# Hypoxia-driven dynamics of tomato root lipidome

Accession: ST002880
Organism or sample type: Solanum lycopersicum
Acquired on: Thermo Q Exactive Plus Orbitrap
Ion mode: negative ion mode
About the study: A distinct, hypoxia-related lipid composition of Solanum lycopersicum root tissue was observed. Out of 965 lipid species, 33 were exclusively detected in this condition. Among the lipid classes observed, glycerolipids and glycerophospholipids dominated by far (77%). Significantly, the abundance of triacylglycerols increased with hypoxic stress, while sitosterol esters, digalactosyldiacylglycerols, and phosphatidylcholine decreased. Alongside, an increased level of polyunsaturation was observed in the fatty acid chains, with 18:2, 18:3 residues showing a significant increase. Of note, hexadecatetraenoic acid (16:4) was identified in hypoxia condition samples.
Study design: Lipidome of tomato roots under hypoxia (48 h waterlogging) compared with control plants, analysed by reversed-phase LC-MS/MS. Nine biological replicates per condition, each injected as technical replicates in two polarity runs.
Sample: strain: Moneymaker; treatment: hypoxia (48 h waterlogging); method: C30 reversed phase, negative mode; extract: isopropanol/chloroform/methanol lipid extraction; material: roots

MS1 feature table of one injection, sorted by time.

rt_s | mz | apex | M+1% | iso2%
1640 | 711.666 | 4.4e5 | 56 | 11
1641 | 113.023 | 2.2e5 | - | -
1642 | 853.802 | 7.3e4 | 57 | -
1646 | 943.761 | 3.9e5 | 64 | 25
1648 | 957.776 | 4.4e5 | 62 | 20
1648 | 313.079 | 6.7e4 | - | -
1649 | 239.060 | 1.1e5 | - | -
1651 | 117.935 | 2.6e5 | - | -
1651 | 112.945 | 1.9e5 | - | -
1654 | 144.027 | 9.8e4 | - | -
1654 | 264.934 | 9.7e4 | - | -
1654 | 129.974 | 8.9e4 | - | -
1655 | 969.776 | 4.9e5 | 70 | 25
1658 | 867.818 | 5.3e5 | 62 | 21
1660 | 112.980 | 1.9e5 | - | -
1662 | 983.792 | 1.8e5 | 59 | -
1662 | 170.943 | 6.8e4 | - | -
1664 | 146.965 | 1.9e5 | - | -
1664 | 207.050 | 9.9e4 | - | -
1664 | 146.922 | 8.0e4 | - | -
1666 | 867.781 | 1.3e5 | 73 | 28
1668 | 881.833 | 6.7e4 | 71 | -
1669 | 113.024 | 1.2e5 | - | -
1672 | 112.988 | 2.0e5 | - | -
1674 | 739.698 | 3.9e5 | 49 | 15
1674 | 117.935 | 3.3e5 | - | -
1675 | 116.919 | 3.5e5 | - | -
1675 | 112.980 | 2.1e5 | - | -
1677 | 112.946 | 1.9e5 | - | -
1679 | 997.808 | 9.8e4 | 72 | -
1682 | 113.024 | 2.2e5 | - | -
1683 | 895.849 | 5.7e5 | 75 | 23
1685 | 985.808 | 1.2e5 | 66 | -
1688 | 753.713 | 4.6e5 | 51 | 16
1689 | 112.945 | 2.0e5 | - | -
1691 | 227.981 | 2.6e5 | - | -
1691 | 112.981 | 1.9e5 | - | -
1695 | 167.833 | 7.1e4 | - | -
1698 | 113.023 | 2.3e5 | - | -
1698 | 951.839 | 1.0e5 | - | -
1701 | 767.729 | 4.0e5 | 54 | 14
1705 | 112.980 | 2.0e5 | - | -
1707 | 112.981 | 1.6e5 | - | -
1711 | 165.836 | 4.7e5 | - | -
1711 | 190.859 | 3.0e5 | - | -
1711 | 145.049 | 2.4e5 | - | -
1711 | 210.916 | 2.2e5 | - | -
1711 | 129.974 | 1.4e5 | - | -
1711 | 161.893 | 9.8e4 | - | -
1711 | 172.940 | 9.1e4 | - | -
1711 | 224.999 | 7.8e4 | - | -
1711 | 139.006 | 7.8e4 | - | -
1711 | 245.850 | 7.7e4 | - | -
1711 | 157.011 | 7.1e4 | - | -
1711 | 310.924 | 7.1e4 | - | -
1711 | 225.061 | 7.1e4 | - | -
1713 | 209.849 | 5.8e5 | - | -
1713 | 206.850 | 5.5e5 | - | -
1713 | 210.848 | 5.5e5 | - | -
1713 | 216.879 | 5.5e5 | - | -
1713 | 146.965 | 5.4e5 | - | -
1713 | 163.839 | 5.1e5 | - | -
1713 | 228.905 | 5.1e5 | - | -
1713 | 117.935 | 4.4e5 | - | -
1713 | 243.853 | 4.3e5 | - | -
1713 | 116.919 | 4.3e5 | - | -
1713 | 208.848 | 4.2e5 | - | -
1713 | 317.006 | 4.1e5 | 13 | -
1713 | 213.910 | 4.1e5 | 12 | -
1713 | 214.851 | 3.8e5 | - | -
1713 | 336.856 | 3.7e5 | 10 | 40
1713 | 170.832 | 3.6e5 | - | -
1713 | 319.873 | 3.5e5 | - | -
1713 | 218.877 | 3.4e5 | - | -
1713 | 221.878 | 3.3e5 | - | -
1713 | 224.880 | 3.3e5 | - | -
1713 | 284.867 | 3.2e5 | - | -
1713 | 214.846 | 3.2e5 | - | -
1713 | 196.878 | 3.2e5 | - | -
1713 | 211.850 | 2.8e5 | - | -
1713 | 190.888 | 2.7e5 | - | -
1713 | 135.894 | 2.5e5 | - | -
1713 | 150.888 | 2.5e5 | - | -
1713 | 333.856 | 2.5e5 | - | -
1713 | 170.943 | 2.5e5 | - | -
1713 | 334.855 | 2.5e5 | - | -
1713 | 200.858 | 2.4e5 | - | -
1713 | 168.835 | 2.3e5 | - | -
1713 | 194.877 | 2.3e5 | - | -
1713 | 193.879 | 2.2e5 | - | -
1713 | 292.868 | 2.2e5 | - | -
1713 | 293.049 | 2.1e5 | - | -
1713 | 330.857 | 2.1e5 | - | -
1713 | 286.865 | 2.1e5 | - | -
1713 | 162.892 | 2.0e5 | - | -
1713 | 144.027 | 2.0e5 | - | -
1713 | 243.953 | 1.8e5 | - | -
1713 | 192.856 | 1.8e5 | - | -
1713 | 190.879 | 1.7e5 | - | -
1713 | 172.829 | 1.7e5 | - | -
1713 | 188.887 | 1.7e5 | - | -
1713 | 100.945 | 1.6e5 | - | -
1713 | 175.980 | 1.6e5 | - | -
1713 | 159.893 | 1.6e5 | - | -
1713 | 187.888 | 1.5e5 | - | -
1713 | 184.889 | 1.5e5 | 16 | 58
1713 | 180.859 | 1.5e5 | - | -
1713 | 248.849 | 1.4e5 | - | -
1713 | 335.856 | 1.4e5 | - | -
1713 | 167.833 | 1.4e5 | - | -
1713 | 160.892 | 1.4e5 | - | -
1713 | 268.876 | 1.4e5 | - | -
1713 | 149.936 | 1.4e5 | - | -
1713 | 198.880 | 1.4e5 | - | -
1713 | 264.934 | 1.3e5 | - | -
1713 | 195.879 | 1.3e5 | - | -
1713 | 156.894 | 1.3e5 | - | -
1713 | 259.901 | 1.3e5 | - | -
1713 | 192.878 | 1.3e5 | - | -
1713 | 214.909 | 1.2e5 | - | -
1713 | 321.870 | 1.2e5 | - | -
1713 | 332.855 | 1.2e5 | - | -
1713 | 194.883 | 1.2e5 | - | -
1713 | 177.859 | 1.2e5 | - | -
1713 | 397.889 | 1.1e5 | - | -
1713 | 216.848 | 1.1e5 | - | -
1713 | 164.888 | 1.1e5 | - | -
1713 | 192.890 | 1.1e5 | - | -
1713 | 189.888 | 1.0e5 | - | -
1713 | 162.019 | 1.0e5 | - | -
1713 | 377.831 | 1.0e5 | - | -
1713 | 178.858 | 1.0e5 | - | -
1713 | 213.847 | 1.0e5 | - | -
1713 | 251.885 | 9.6e4 | - | -
1713 | 246.852 | 9.5e4 | - | -
1713 | 292.956 | 9.4e4 | - | -
1713 | 161.889 | 8.5e4 | - | -
1713 | 270.870 | 8.3e4 | - | -
1713 | 191.883 | 8.3e4 | - | -
1713 | 164.894 | 8.2e4 | - | -
1713 | 176.858 | 7.8e4 | - | -
1713 | 158.892 | 7.6e4 | - | -
1713 | 173.868 | 7.4e4 | - | -
1713 | 256.906 | 7.3e4 | - | -
1713 | 162.887 | 7.2e4 | - | -
1713 | 103.975 | 7.2e4 | - | -
1713 | 316.948 | 7.1e4 | - | -
1713 | 455.848 | 6.9e4 | - | -
1713 | 137.891 | 6.8e4 | - | -
1713 | 152.885 | 6.8e4 | - | -
1713 | 179.859 | 6.7e4 | - | -
1713 | 192.882 | 6.5e4 | - | -
1713 | 272.968 | 6.4e4 | - | -
1713 | 407.169 | 6.3e4 | - | -
1713 | 119.946 | 6.2e4 | - | -
1715 | 290.866 | 5.5e5 | - | -
1715 | 781.745 | 5.2e5 | 61 | 16
1715 | 154.973 | 3.9e5 | - | -
1715 | 195.024 | 2.4e5 | - | -
1715 | 234.924 | 2.2e5 | - | -
1715 | 434.372 | 1.3e5 | 17 | -
1715 | 285.032 | 1.2e5 | - | -
1715 | 236.921 | 9.9e4 | - | -
1715 | 250.847 | 8.4e4 | - | -
1715 | 255.876 | 6.3e4 | - | -
1716 | 280.898 | 5.0e5 | - | -
1716 | 296.893 | 6.5e4 | - | -
1716 | 281.898 | 6.3e4 | - | -
1718 | 113.023 | 2.1e5 | - | -
1721 | 138.018 | 1.7e5 | - | -
1724 | 112.946 | 1.9e5 | - | -
1724 | 951.875 | 6.4e4 | 77 | 31
1726 | 117.935 | 3.2e5 | - | -
1727 | 112.980 | 1.9e5 | - | -
1727 | 865.802 | 1.3e5 | - | -
1729 | 103.039 | 1.7e5 | - | -
1729 | 867.815 | 7.1e4 | - | -
1732 | 112.946 | 1.7e5 | - | -
1732 | 965.891 | 6.7e4 | 68 | -
1736 | 112.988 | 1.8e5 | - | -
1738 | 113.022 | 1.9e5 | - | -
1740 | 113.023 | 2.4e5 | - | -
1740 | 867.817 | 7.7e4 | - | -
1742 | 979.906 | 2.9e5 | 73 | 26
1742 | 520.910 | 7.1e4 | - | -
1744 | 112.987 | 1.3e5 | - | -
1750 | 433.369 | 3.8e5 | - | -
1750 | 157.050 | 7.2e4 | - | -
1752 | 993.922 | 2.4e5 | 67 | -
1753 | 821.776 | 1.2e5 | - | -
1753 | 348.886 | 1.1e5 | 16 | -
1755 | 849.807 | 1.4e5 | 74 | -
1763 | 113.023 | 2.0e5 | - | -
1763 | 835.791 | 7.2e4 | - | -
1767 | 112.980 | 2.0e5 | - | -
1767 | 912.884 | 7.6e4 | - | -
1772 | 868.849 | 1.9e5 | 66 | 18
1772 | 965.817 | 1.3e5 | 59 | -
1777 | 112.945 | 1.6e5 | - | -
1780 | 112.980 | 1.8e5 | - | -
1780 | 911.880 | 1.0e5 | - | -
1781 | 865.839 | 5.0e5 | 68 | 20
1782 | 288.865 | 3.5e5 | - | -
1782 | 289.866 | 2.1e5 | - | -
1783 | 113.988 | 5.5e5 | - | -
1783 | 113.023 | 2.2e5 | - | -
1785 | 112.988 | 1.9e5 | - | -
1788 | 117.935 | 3.3e5 | - | -
1788 | 150.888 | 1.1e5 | - | -
1790 | 112.990 | 8.9e4 | - | -
1793 | 877.838 | 7.9e4 | - | -
1798 | 117.935 | 3.4e5 | - | -
1798 | 180.859 | 2.0e5 | - | -
1800 | 211.850 | 3.3e5 | - | -
1801 | 165.018 | 7.4e4 | - | -
1801 | 196.854 | 6.7e4 | - | -
1803 | 212.845 | 1.2e5 | - | -
1805 | 145.049 | 2.2e5 | 8 | -
1805 | 182.856 | 6.7e4 | - | -
1806 | 112.945 | 1.9e5 | - | -
1808 | 907.885 | 1.6e5 | 79 | -
1809 | 216.848 | 1.3e5 | - | -
1811 | 112.980 | 1.8e5 | - | -
1811 | 178.858 | 1.5e5 | - | -
1813 | 112.946 | 1.5e5 | - | -
1815 | 177.859 | 1.4e5 | - | -
1815 | 211.846 | 1.1e5 | - | -
1815 | 887.917 | 7.7e4 | - | -
1816 | 113.988 | 5.3e5 | - | -
1816 | 208.848 | 4.9e5 | - | -
1816 | 213.847 | 1.4e5 | - | -
1818 | 176.858 | 9.4e4 | - | -
1819 | 174.860 | 1.6e5 | - | -
1824 | 112.981 | 1.7e5 | - | -
1825 | 121.028 | 2.1e5 | - | -
1828 | 214.851 | 3.9e5 | - | -
1828 | 179.840 | 1.4e5 | - | -
1828 | 179.859 | 8.1e4 | - | -
1829 | 182.861 | 8.7e4 | - | -
1831 | 181.837 | 1.1e5 | - | -
1833 | 214.846 | 3.3e5 | - | -
1833 | 201.801 | 1.9e5 | - | -
1834 | 193.815 | 9.2e4 | - | -
1837 | 887.916 | 6.9e4 | - | -
1839 | 212.845 | 1.2e5 | - | -
1840 | 112.980 | 1.7e5 | - | -
1840 | 367.907 | 6.2e4 | - | -
1842 | 299.919 | 1.6e5 | - | -
1843 | 117.935 | 4.5e5 | - | -
1845 | 113.023 | 2.3e5 | - | -
1847 | 277.821 | 7.2e4 | - | -
1847 | 160.841 | 6.3e4 | - | -
1851 | 241.758 | 8.2e4 | - | -
1852 | 112.980 | 1.9e5 | - | -
1854 | 134.920 | 6.1e4 | - | -
1855 | 113.023 | 2.3e5 | - | -
1857 | 138.018 | 1.8e5 | - | -
1858 | 116.920 | 5.3e5 | - | -
1858 | 103.039 | 1.8e5 | - | -
1859 | 112.988 | 1.8e5 | - | -
1859 | 145.086 | 8.1e4 | - | -
1859 | 134.920 | 6.6e4 | - | -
1861 | 116.920 | 5.2e5 | - | -
1862 | 319.817 | 3.3e5 | - | -
1862 | 273.827 | 2.1e5 | - | -
1864 | 135.894 | 1.3e5 | - | -
1865 | 321.814 | 3.1e5 | 16 | 38
1865 | 275.824 | 2.0e5 | - | -
1868 | 145.049 | 2.2e5 | - | -
1868 | 121.028 | 2.1e5 | - | -
1868 | 112.980 | 1.7e5 | - | -
1870 | 119.106 | 1.0e5 | - | -
1878 | 112.980 | 2.0e5 | - | -
1878 | 112.946 | 1.9e5 | - | -
1881 | 117.918 | 1.7e5 | - | -
1882 | 133.922 | 2.7e5 | - | -
1882 | 142.928 | 2.3e5 | - | -
1882 | 333.856 | 2.1e5 | - | -
1882 | 134.921 | 6.2e4 | - | -
1884 | 338.858 | 1.2e5 | - | -
1885 | 113.023 | 2.2e5 | - | -
1890 | 112.946 | 1.8e5 | - | -
1890 | 112.980 | 1.8e5 | - | -
1890 | 103.039 | 1.7e5 | - | -
1891 | 160.978 | 9.3e4 | - | -
1894 | 113.022 | 2.0e5 | - | -
1894 | 158.990 | 8.6e4 | - | -
1895 | 112.988 | 1.8e5 | - | -
1895 | 176.912 | 9.2e4 | - | -
1898 | 334.855 | 1.9e5 | - | -
1898 | 150.888 | 1.2e5 | - | -
1898 | 134.921 | 8.3e4 | - | -
1901 | 336.856 | 2.9e5 | - | -
1901 | 112.946 | 1.9e5 | - | -
1901 | 226.963 | 8.2e4 | - | -
1903 | 101.932 | 1.9e5 | - | -
1903 | 330.857 | 1.8e5 | - | -
1903 | 112.980 | 1.7e5 | - | -
1904 | 145.930 | 8.5e4 | - | -
1904 | 134.920 | 7.2e4 | - | -
1907 | 100.925 | 1.9e5 | - | -
1908 | 232.986 | 1.3e5 | - | -
1908 | 146.927 | 6.7e4 | - | -
1910 | 142.928 | 2.4e5 | - | -
1910 | 332.855 | 1.2e5 | - | -
1911 | 112.980 | 1.7e5 | - | -
1913 | 112.944 | 1.7e5 | - | -
1913 | 101.923 | 6.3e4 | - | -
1916 | 122.023 | 7.6e4 | - | -
1917 | 113.023 | 2.2e5 | - | -
1919 | 145.049 | 2.2e5 | 7 | -
1919 | 130.928 | 1.2e5 | - | -
1919 | 186.113 | 7.3e4 | - | -
1919 | 145.926 | 6.5e4 | - | -
1920 | 335.856 | 1.4e5 | - | -
1920 | 137.023 | 9.4e4 | - | -
1922 | 156.980 | 4.1e5 | - | -
1925 | 194.082 | 1.9e5 | - | -
1925 | 132.899 | 6.7e4 | - | -
1928 | 114.933 | 2.8e5 | - | -
1930 | 113.024 | 1.9e5 | - | -
1931 | 112.988 | 2.1e5 | - | -
1931 | 112.981 | 2.0e5 | - | -
1931 | 134.921 | 7.7e4 | - | -
1933 | 118.935 | 8.8e4 | - | -
1934 | 116.920 | 5.8e5 | - | -
1934 | 112.945 | 2.0e5 | - | -
1934 | 258.876 | 8.1e4 | - | -
1938 | 112.980 | 2.0e5 | - | -
1944 | 113.023 | 2.3e5 | - | -
1945 | 146.921 | 1.4e5 | - | -
1945 | 348.886 | 1.1e5 | 19 | -
1947 | 287.866 | 3.5e5 | - | -
1950 | 112.946 | 1.7e5 | - | -
1951 | 117.918 | 1.7e5 | - | -
1953 | 113.023 | 2.4e5 | - | -
1953 | 133.922 | 2.3e5 | - | -
1962 | 112.981 | 2.0e5 | - | -
1966 | 116.920 | 5.1e5 | - | -
1967 | 112.980 | 2.1e5 | - | -
1972 | 113.022 | 2.4e5 | - | -
1972 | 138.018 | 1.9e5 | - | -
1972 | 112.945 | 1.8e5 | - | -
1975 | 527.874 | 1.1e5 | - | -
1975 | 112.990 | 1.0e5 | - | -
1980 | 112.980 | 2.2e5 | - | -
1981 | 113.023 | 2.4e5 | - | -
1986 | 113.023 | 2.3e5 | - | -
1989 | 133.922 | 2.0e5 | - | -
1991 | 189.920 | 1.1e5 | - | -
1995 | 116.920 | 5.3e5 | - | -
1995 | 112.980 | 1.9e5 | - | -
1998 | 113.022 | 1.2e5 | - | -
2000 | 112.946 | 2.1e5 | - | -
2001 | 116.920 | 5.5e5 | - | -
2001 | 112.981 | 2.0e5 | - | -
2005 | 113.022 | 2.2e5 | - | -
2005 | 112.944 | 1.9e5 | - | -
2006 | 117.927 | 5.0e5 | - | -
2007 | 112.980 | 1.9e5 | - | -
2007 | 413.897 | 7.8e4 | - | -
2008 | 459.886 | 6.8e4 | - | -
2011 | 116.920 | 4.8e5 | - | -
2012 | 117.935 | 5.1e5 | - | -
2013 | 160.892 | 8.2e4 | - | -
2015 | 113.023 | 2.5e5 | - | -
2018 | 112.946 | 2.0e5 | - | -
2022 | 116.920 | 4.8e5 | - | -
2028 | 112.980 | 2.1e5 | - | -
2033 | 113.023 | 2.5e5 | - | -
2040 | 116.920 | 3.8e5 | - | -
2044 | 117.935 | 4.8e5 | - | -
2044 | 113.023 | 2.5e5 | - | -
2044 | 112.980 | 2.0e5 | - | -
2044 | 103.039 | 1.8e5 | - | -
2046 | 116.920 | 3.2e5 | - | -
2052 | 112.946 | 1.8e5 | - | -
2053 | 113.023 | 2.6e5 | - | -
2054 | 112.980 | 2.0e5 | - | -
2057 | 112.945 | 2.0e5 | - | -
2058 | 117.935 | 4.0e5 | - | -
2058 | 112.980 | 2.1e5 | - | -
2063 | 112.981 | 1.9e5 | - | -
2065 | 113.022 | 1.5e5 | - | -
2071 | 112.946 | 2.0e5 | - | -
2071 | 158.990 | 9.5e4 | - | -
2074 | 112.981 | 2.0e5 | - | -
2076 | 113.022 | 1.3e5 | - | -
2078 | 117.935 | 3.8e5 | - | -
2078 | 112.980 | 2.5e5 | - | -
2078 | 129.018 | 9.1e4 | - | -
2081 | 114.988 | 1.7e5 | - | -
2082 | 113.023 | 2.6e5 | - | -
2091 | 112.945 | 2.1e5 | - | -
2092 | 112.980 | 2.0e5 | - | -
2093 | 100.945 | 1.2e5 | - | -
2094 | 103.039 | 1.7e5 | - | -
2095 | 113.024 | 1.9e5 | - | -
2095 | 112.946 | 1.8e5 | - | -
2097 | 112.945 | 2.0e5 | - | -
